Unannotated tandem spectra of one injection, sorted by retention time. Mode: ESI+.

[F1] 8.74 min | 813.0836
over 50%: m/z 813.085
15 to 50%: m/z 117.089, 244.165, 447.294, 505.328, 810.605, 811.111
up to 15%: m/z 99.078, 101.094, 118.095, 157.107, 175.132, 206.141, 273.187, 389.250, 467.307, 506.333, 563.375, 679.468, 737.499, 795.545, 811.525

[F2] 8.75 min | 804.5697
over 50%: m/z 117.089, 175.132, 186.124, 215.145
15 to 50%: m/z 99.079, 101.095, 157.104, 233.174, 244.166, 273.186, 291.216, 302.209, 302.712, 331.228, 389.248, 447.294, 505.336, 563.373, 679.459
up to 15%: m/z 115.074, 349.258, 795.549

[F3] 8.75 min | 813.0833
over 50%: m/z 813.086
15 to 50%: m/z 99.078, 117.089, 175.132, 389.247, 505.336, 563.376
up to 15%: m/z 81.029, 115.075, 215.142, 233.171, 244.166, 313.204, 331.216, 447.293, 621.422, 679.452, 737.498, 795.547, 805.073, 810.605, 811.107

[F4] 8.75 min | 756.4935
over 50%: m/z 756.493
15 to 50%: m/z 87.043, 337.103, 754.015, 754.517
up to 15%: m/z 200.124, 203.127, 229.147, 261.177, 338.108, 339.111, 441.299, 445.235, 457.263, 677.433, 679.476, 733.502, 733.992, 734.518, 753.506, 753.562, 753.619

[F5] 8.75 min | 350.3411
over 50%: m/z 350.341
up to 15%: m/z 83.086, 86.096, 97.100, 107.083, 123.119, 152.992, 154.109, 159.019, 180.873, 197.147, 198.881, 230.137, 295.257, 303.167, 333.299, 348.162, 348.344

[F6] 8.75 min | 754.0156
over 50%: m/z 87.042, 337.105, 754.015
15 to 50%: m/z 338.107, 751.537, 752.041
up to 15%: m/z 88.044, 117.089, 200.124, 203.125, 215.158, 229.140, 233.176, 258.155, 262.162, 316.206, 365.131, 704.462, 733.498, 733.997, 750.161, 750.518

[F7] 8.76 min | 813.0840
over 50%: m/z 813.084
15 to 50%: m/z 117.089, 679.459
up to 15%: m/z 99.079, 115.074, 175.132, 215.144, 233.176, 244.166, 273.186, 331.224, 389.255, 447.291, 505.334, 563.377, 621.416, 737.509, 795.543, 804.568, 805.062, 810.605, 811.114

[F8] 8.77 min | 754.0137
over 50%: m/z 87.042, 337.106, 754.018
15 to 50%: m/z 338.105, 751.533, 752.041
up to 15%: m/z 99.079, 157.122, 175.134, 203.124, 247.161, 261.165, 331.237, 337.058, 417.252, 704.430, 733.486, 734.008, 750.513, 751.183, 751.468, 752.477

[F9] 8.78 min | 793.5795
over 50%: m/z 117.090, 175.132, 233.174, 262.196
15 to 50%: m/z 87.041, 99.078, 101.094, 108.086, 137.102, 157.120, 166.123, 204.154, 291.216, 791.559
up to 15%: m/z 115.076, 118.092, 176.137, 309.221, 337.103, 465.345, 599.430, 790.610

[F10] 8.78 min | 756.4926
over 50%: m/z 337.104, 756.493
15 to 50%: m/z 87.043, 754.017, 754.522
up to 15%: m/z 81.031, 99.077, 115.073, 145.082, 200.118, 203.127, 229.140, 243.157, 258.163, 261.169, 338.107, 371.241, 445.219, 733.492, 733.990, 752.555, 753.501

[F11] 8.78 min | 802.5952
over 50%: m/z 117.089, 175.132, 215.144, 233.174, 273.184, 302.208, 447.293, 505.335
15 to 50%: m/z 81.029, 87.043, 99.079, 101.095, 115.074, 157.118, 186.123, 244.163, 331.228, 389.255, 563.375, 621.413, 679.456, 737.505

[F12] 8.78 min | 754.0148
over 50%: m/z 337.102, 754.011
15 to 50%: m/z 87.042, 338.109, 733.489, 751.544
up to 15%: m/z 175.131, 200.119, 207.118, 291.186, 316.204, 339.113, 371.230, 376.357, 377.361, 441.306, 475.293, 505.340, 733.995, 748.759, 751.002, 752.035

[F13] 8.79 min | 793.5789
over 50%: m/z 108.085, 117.089, 175.132, 233.173
15 to 50%: m/z 87.042, 99.078, 101.095, 115.073, 137.105, 157.122, 159.137, 166.127, 204.153, 262.196, 291.217, 320.241, 367.271, 425.311
up to 15%: m/z 79.063, 195.148, 349.266, 541.399

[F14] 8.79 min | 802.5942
over 50%: m/z 117.089, 175.132, 186.124, 215.145, 244.165, 273.188
15 to 50%: m/z 81.030, 99.079, 101.095, 115.074, 157.122, 233.174, 302.208, 331.224, 389.249, 447.292, 505.332, 563.375, 621.415, 679.462, 737.504, 795.545

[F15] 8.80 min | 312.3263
over 50%: m/z 312.326
up to 15%: m/z 83.086, 87.040, 91.052, 95.048, 95.083, 105.033, 111.114, 133.083, 149.058, 151.142, 182.001, 190.097, 235.163, 271.280, 274.177, 285.029, 310.320

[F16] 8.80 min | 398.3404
over 50%: m/z 398.338
15 to 50%: m/z 338.111, 380.398, 396.376
up to 15%: m/z 81.067, 109.106, 159.119, 170.107, 172.121, 185.133, 192.080, 200.998, 202.163, 219.065, 335.798, 338.074, 351.179, 380.298, 381.345, 381.391, 395.932, 396.291

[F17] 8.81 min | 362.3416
over 50%: m/z 362.341
up to 15%: m/z 83.067, 136.126, 143.956, 163.074, 164.078, 194.156, 221.119, 231.056, 243.119, 273.253, 301.922, 316.336, 334.342, 335.791, 360.162

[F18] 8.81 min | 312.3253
over 50%: m/z 312.327
15 to 50%: m/z 149.058
up to 15%: m/z 98.095, 105.032, 111.117, 148.093, 189.990, 212.240, 239.142, 242.251, 267.197, 270.272, 293.202, 295.315, 310.212, 310.283, 310.305, 310.729

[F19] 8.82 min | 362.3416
over 50%: m/z 362.342
up to 15%: m/z 79.053, 81.030, 95.078, 98.058, 105.033, 109.107, 124.032, 162.999, 163.073, 164.074, 193.244, 243.098, 255.917, 278.131, 310.326, 311.307, 342.375, 343.150, 353.325, 360.214, 360.350

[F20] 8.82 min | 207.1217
over 50%: m/z 165.112, 207.124
15 to 50%: m/z 83.058, 148.087
up to 15%: m/z 80.945, 84.042, 95.085, 121.099, 124.085, 125.069, 125.094, 137.095, 149.091, 150.065, 164.118, 166.097, 190.098

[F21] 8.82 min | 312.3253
over 50%: m/z 312.328
up to 15%: m/z 75.060, 85.101, 100.052, 105.030, 125.130, 131.000, 135.096, 149.061, 154.087, 198.066, 198.181, 209.118, 218.979, 239.235, 253.176, 270.279, 293.290

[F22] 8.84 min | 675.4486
over 50%: m/z 337.104, 365.136, 675.447
up to 15%: m/z 87.043, 99.082, 197.111, 206.147, 213.159, 226.127, 235.157, 261.106, 264.181, 366.138, 392.246, 602.420, 652.958, 653.799, 672.436, 672.503, 672.978, 673.471, 673.507

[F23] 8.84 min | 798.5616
over 50%: m/z 87.042, 99.078, 117.090, 175.135, 795.548, 798.558
15 to 50%: m/z 101.096, 108.084, 115.075, 195.149, 233.176, 337.101, 365.136, 447.297, 505.343, 563.377, 679.454, 744.835, 745.188, 794.530, 795.042, 796.556

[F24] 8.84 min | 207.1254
over 50%: m/z 207.123
15 to 50%: m/z 148.086, 165.111
up to 15%: m/z 83.061, 84.041, 84.063, 90.976, 119.007, 124.087, 125.073, 148.021, 149.087, 165.071, 166.097, 167.093, 170.061

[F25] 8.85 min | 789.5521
over 50%: m/z 785.513, 786.018, 786.531, 787.035
15 to 50%: m/z 87.041, 101.095, 117.088, 175.133, 200.120, 203.127, 233.177, 785.611, 787.551
up to 15%: m/z 99.077, 115.074, 146.115, 166.125, 229.144, 234.180, 365.135, 591.369, 789.547

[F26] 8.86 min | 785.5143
over 50%: m/z 785.511
15 to 50%: m/z 87.042, 365.138, 783.038, 783.535
up to 15%: m/z 81.031, 101.094, 115.072, 117.091, 200.118, 203.130, 229.135, 233.173, 258.164, 337.102, 359.203, 366.138, 445.234, 457.295, 762.501, 763.014, 781.578

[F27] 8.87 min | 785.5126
over 50%: m/z 785.512
15 to 50%: m/z 87.042, 783.034, 783.545
up to 15%: m/z 117.088, 175.132, 200.121, 203.124, 229.138, 258.162, 261.169, 287.182, 319.206, 337.106, 365.135, 417.236, 445.232, 532.333, 733.994, 762.509, 763.516, 783.653

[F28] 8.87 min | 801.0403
over 50%: m/z 801.040
15 to 50%: m/z 87.044, 99.079, 117.089, 175.131, 186.123, 215.145, 233.174, 273.184, 505.334, 621.422, 777.525, 798.060, 798.567, 799.527
up to 15%: m/z 101.095, 244.160, 389.255, 563.373, 679.447, 745.181, 799.060

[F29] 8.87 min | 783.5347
over 50%: m/z 87.043, 783.535
15 to 50%: m/z 117.089, 365.137, 445.245, 762.514, 763.015, 780.556, 781.558
up to 15%: m/z 99.078, 145.084, 175.131, 184.073, 203.128, 258.158, 284.703, 409.258, 734.491, 770.318, 779.427, 780.490, 781.061

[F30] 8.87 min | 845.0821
over 50%: m/z 845.086
15 to 50%: m/z 842.607
up to 15%: m/z 87.042, 117.090, 157.119, 175.132, 272.695, 365.135, 371.240, 390.327, 447.295, 505.338, 535.748, 808.018, 840.900, 841.234, 841.586, 842.113, 842.214, 842.678, 843.100, 843.572

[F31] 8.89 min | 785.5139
over 50%: m/z 785.515
15 to 50%: m/z 87.043, 783.039, 783.539
up to 15%: m/z 81.029, 117.090, 145.087, 200.121, 203.126, 206.140, 229.145, 255.158, 261.169, 287.182, 316.201, 365.133, 733.506, 762.513, 763.015, 763.511, 783.175, 783.626

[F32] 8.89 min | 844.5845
over 50%: m/z 844.583
15 to 50%: m/z 842.105, 842.606
up to 15%: m/z 117.089, 175.134, 186.114, 215.138, 233.171, 244.165, 331.226, 360.255, 365.134, 389.249, 447.298, 505.341, 563.356, 621.410, 680.480, 737.507, 841.584, 841.911, 842.252

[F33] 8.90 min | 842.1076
over 50%: m/z 842.102
15 to 50%: m/z 99.079, 117.091, 737.507
up to 15%: m/z 175.125, 244.165, 273.185, 291.216, 337.102, 365.141, 447.291, 621.409, 679.461, 738.506, 795.541, 796.554, 833.616, 834.599, 839.262, 839.545, 839.623, 840.122

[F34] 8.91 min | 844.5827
over 50%: m/z 844.583
15 to 50%: m/z 842.106, 842.609
up to 15%: m/z 117.090, 157.119, 175.132, 186.125, 233.175, 273.188, 360.250, 389.251, 447.298, 505.340, 621.431, 737.500, 833.599, 834.107, 834.592, 840.909, 841.567, 841.596, 843.012

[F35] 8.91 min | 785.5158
over 50%: m/z 785.517
15 to 50%: m/z 87.043, 783.036, 783.535
up to 15%: m/z 145.087, 200.124, 203.123, 215.143, 316.200, 316.704, 337.100, 365.135, 417.239, 429.284, 533.328, 733.489, 733.991, 762.509, 763.012, 763.515, 778.046, 783.601

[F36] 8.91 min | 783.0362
over 50%: m/z 783.040
15 to 50%: m/z 87.042, 117.089, 762.517, 763.011, 780.551, 781.069
up to 15%: m/z 81.027, 88.046, 145.085, 200.118, 203.131, 215.142, 229.142, 258.163, 273.188, 316.198, 365.143, 763.066, 763.504, 779.543, 780.497

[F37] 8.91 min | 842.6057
over 50%: m/z 842.608
15 to 50%: m/z 117.091, 175.132, 365.135, 505.333, 621.416, 795.535, 840.135
up to 15%: m/z 101.095, 115.075, 233.170, 273.186, 331.210, 389.251, 447.289, 563.375, 679.453, 737.504, 839.257, 839.587, 840.629, 840.922

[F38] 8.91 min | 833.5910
over 50%: m/z 117.090, 175.132, 215.145
15 to 50%: m/z 99.079, 101.095, 115.074, 157.122, 176.140, 186.122, 233.174, 244.161, 273.186, 291.216, 302.209, 389.248, 429.286, 447.290, 563.372, 621.419, 679.462, 737.505, 795.541

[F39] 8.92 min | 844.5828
over 50%: m/z 844.583
15 to 50%: m/z 842.104, 842.607
up to 15%: m/z 117.089, 175.131, 186.120, 233.175, 244.162, 273.185, 331.229, 389.247, 447.294, 505.335, 561.359, 563.380, 621.418, 679.468, 737.507, 795.546, 833.591, 841.104, 841.586

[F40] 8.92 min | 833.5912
over 50%: m/z 117.089, 175.132
15 to 50%: m/z 87.043, 99.078, 101.095, 157.120, 186.124, 215.143, 233.174, 234.178, 244.164, 273.187, 302.207, 389.253, 447.296, 505.340, 563.377, 679.467, 737.501
up to 15%: m/z 291.215, 360.251, 621.417

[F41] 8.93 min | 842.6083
over 50%: m/z 842.605
15 to 50%: m/z 117.090, 175.133, 389.246, 447.296, 505.334, 621.417, 679.459, 737.503
up to 15%: m/z 81.029, 99.080, 157.102, 233.176, 273.190, 291.219, 313.200, 563.375, 795.543, 839.563, 839.622, 839.922, 840.132

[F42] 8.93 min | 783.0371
over 50%: m/z 87.042, 783.040
15 to 50%: m/z 762.508, 763.022, 780.559, 781.065
up to 15%: m/z 117.089, 145.083, 157.117, 185.120, 200.134, 203.126, 229.146, 258.162, 341.194, 359.200, 417.247, 649.419, 740.503, 763.522, 779.527, 780.645

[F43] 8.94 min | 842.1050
over 50%: m/z 842.104
15 to 50%: m/z 117.090
up to 15%: m/z 99.078, 175.131, 233.174, 244.165, 273.187, 313.199, 331.214, 389.250, 447.298, 505.335, 563.377, 621.418, 622.418, 679.466, 737.505, 795.544, 833.583, 834.097, 839.620, 840.132

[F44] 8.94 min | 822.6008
over 50%: m/z 117.089, 175.131, 233.174
15 to 50%: m/z 87.041, 99.078, 101.093, 108.084, 115.073, 137.106, 157.121, 166.126, 204.154, 262.194, 291.216, 819.605, 820.577, 820.910
up to 15%: m/z 118.094, 215.165, 291.720, 349.261, 483.350

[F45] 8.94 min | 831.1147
over 50%: m/z 117.089, 175.132, 273.185, 505.333
15 to 50%: m/z 87.042, 99.079, 115.073, 157.100, 186.124, 215.144, 233.174, 244.164, 302.208, 331.227, 360.249, 389.257, 447.289, 563.369, 621.426, 679.463, 737.502, 795.544

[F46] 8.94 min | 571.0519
over 50%: m/z 571.054
up to 15%: m/z 117.093, 151.115, 175.137, 186.123, 233.176, 247.829, 267.181, 283.284, 291.218, 302.708, 311.320, 325.216, 331.209, 389.243, 395.367, 409.269, 447.283, 554.380, 563.372, 568.584, 569.320

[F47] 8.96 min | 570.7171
over 50%: m/z 570.719
up to 15%: m/z 81.029, 99.079, 108.084, 117.090, 157.119, 186.122, 244.159, 251.216, 283.280, 284.287, 311.312, 312.316, 313.203, 376.280, 438.281, 496.327, 505.339, 564.389, 567.573, 567.836, 568.567

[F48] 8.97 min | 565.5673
over 50%: m/z 282.278, 310.310, 565.567
15 to 50%: m/z 281.296, 283.282, 299.305, 309.326, 311.314, 327.337
up to 15%: m/z 81.033, 115.074, 186.122, 244.165, 247.829, 273.185, 328.339, 380.242, 389.249, 409.269, 447.291, 505.335, 563.377

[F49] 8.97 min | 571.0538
over 50%: m/z 571.053
up to 15%: m/z 81.030, 99.080, 117.089, 133.090, 157.106, 174.073, 186.124, 209.136, 215.142, 233.172, 247.826, 282.277, 283.282, 284.278, 312.316, 380.240, 389.256, 429.289, 505.334, 563.373, 567.564

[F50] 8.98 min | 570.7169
over 50%: m/z 570.719
up to 15%: m/z 81.031, 99.082, 115.073, 157.100, 186.122, 247.827, 261.114, 267.192, 273.187, 282.267, 283.283, 284.288, 305.872, 311.315, 312.275, 312.317, 389.246, 503.326, 505.335, 567.573, 569.075

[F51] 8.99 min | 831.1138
over 50%: m/z 99.079, 115.074, 117.089, 157.121, 175.132, 186.122, 215.145, 244.166, 273.187, 302.208, 389.253, 563.377, 621.418, 679.456
15 to 50%: m/z 101.095, 233.175, 331.228, 447.291, 505.335, 737.504, 795.549, 829.556

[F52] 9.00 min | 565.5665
over 50%: m/z 282.279, 310.310, 565.566
up to 15%: m/z 81.030, 117.088, 157.101, 186.123, 215.141, 247.831, 273.187, 281.294, 283.283, 299.304, 300.310, 309.325, 311.313, 312.318, 327.337, 328.342, 389.251, 438.291, 563.380

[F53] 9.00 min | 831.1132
over 50%: m/z 99.079, 117.089, 175.132, 186.123, 215.144, 244.166, 273.186, 302.210, 331.230, 447.291, 505.334, 563.380, 621.419, 737.500, 829.560
15 to 50%: m/z 87.042, 101.094, 115.074, 157.122, 233.176, 389.249, 679.460

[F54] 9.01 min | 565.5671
over 50%: m/z 282.279, 310.310, 565.567
15 to 50%: m/z 311.313
up to 15%: m/z 81.030, 186.123, 247.830, 273.188, 281.295, 283.282, 299.305, 300.309, 309.325, 312.314, 327.335, 328.340

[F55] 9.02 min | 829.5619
over 50%: m/z 117.090, 175.132, 273.188, 829.559
15 to 50%: m/z 87.042, 99.079, 101.094, 157.121, 186.125, 215.145, 233.175, 244.166, 302.207, 389.252, 447.292, 505.340, 563.380, 621.419, 679.457, 737.503, 827.072, 827.588

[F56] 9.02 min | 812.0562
over 50%: m/z 87.043, 117.090, 812.062
15 to 50%: m/z 99.079, 115.072, 157.123, 175.131, 184.075, 233.174, 302.215, 337.107, 389.250, 409.264, 505.334, 525.357, 612.420, 791.539, 792.026, 792.542, 808.557, 809.580, 810.084

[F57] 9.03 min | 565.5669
over 50%: m/z 282.279, 310.310, 565.567
up to 15%: m/z 81.030, 117.090, 281.296, 283.282, 299.306, 300.308, 309.325, 311.313, 327.336, 328.339, 563.375

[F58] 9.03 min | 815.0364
over 50%: m/z 815.039
15 to 50%: m/z 87.042, 812.056, 812.561, 813.061
up to 15%: m/z 81.029, 101.093, 115.075, 117.088, 175.132, 215.146, 229.144, 233.176, 244.160, 258.159, 287.172, 337.099, 467.304, 554.386, 791.536, 792.031, 795.549

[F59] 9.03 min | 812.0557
over 50%: m/z 87.043, 812.062
15 to 50%: m/z 117.088, 203.128, 447.300, 792.036, 809.581
up to 15%: m/z 99.078, 101.099, 108.084, 157.123, 175.131, 203.104, 258.161, 291.216, 337.104, 438.292, 467.309, 587.556, 791.528, 792.552, 810.082

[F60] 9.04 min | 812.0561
over 50%: m/z 87.042, 812.057
15 to 50%: m/z 101.096, 117.089, 791.532, 792.034, 809.595, 810.084
up to 15%: m/z 81.029, 99.079, 115.073, 157.121, 175.132, 203.125, 233.175, 337.101, 359.201, 505.336, 554.382, 587.543, 763.020, 808.549

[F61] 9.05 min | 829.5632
over 50%: m/z 829.557
15 to 50%: m/z 117.089, 175.133, 186.121, 447.289, 505.337, 563.378, 679.464, 737.506, 827.581
up to 15%: m/z 87.042, 99.079, 101.093, 157.103, 215.158, 244.165, 273.189, 331.233, 389.256, 621.413, 806.557, 827.083

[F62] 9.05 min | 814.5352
over 50%: m/z 814.534
15 to 50%: m/z 87.042, 812.055, 812.560
up to 15%: m/z 99.078, 101.094, 117.090, 145.084, 175.131, 186.123, 200.123, 203.128, 229.140, 233.174, 287.184, 337.103, 791.528, 792.026, 792.538, 810.588, 811.599, 811.663

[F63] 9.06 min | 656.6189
over 50%: m/z 656.619
15 to 50%: m/z 264.268, 265.256, 282.276, 300.291, 337.100, 339.104, 620.583, 638.602, 639.611, 653.441, 653.527, 653.777
up to 15%: m/z 81.029, 173.149, 252.272, 283.284, 301.293, 621.600, 654.116, 654.432, 654.501

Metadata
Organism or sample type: Homo sapiens
Acquired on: maXis
Material: feces
Title: Danone fermentation study
Keywords: fecal, fermentation, fermented foods
Repository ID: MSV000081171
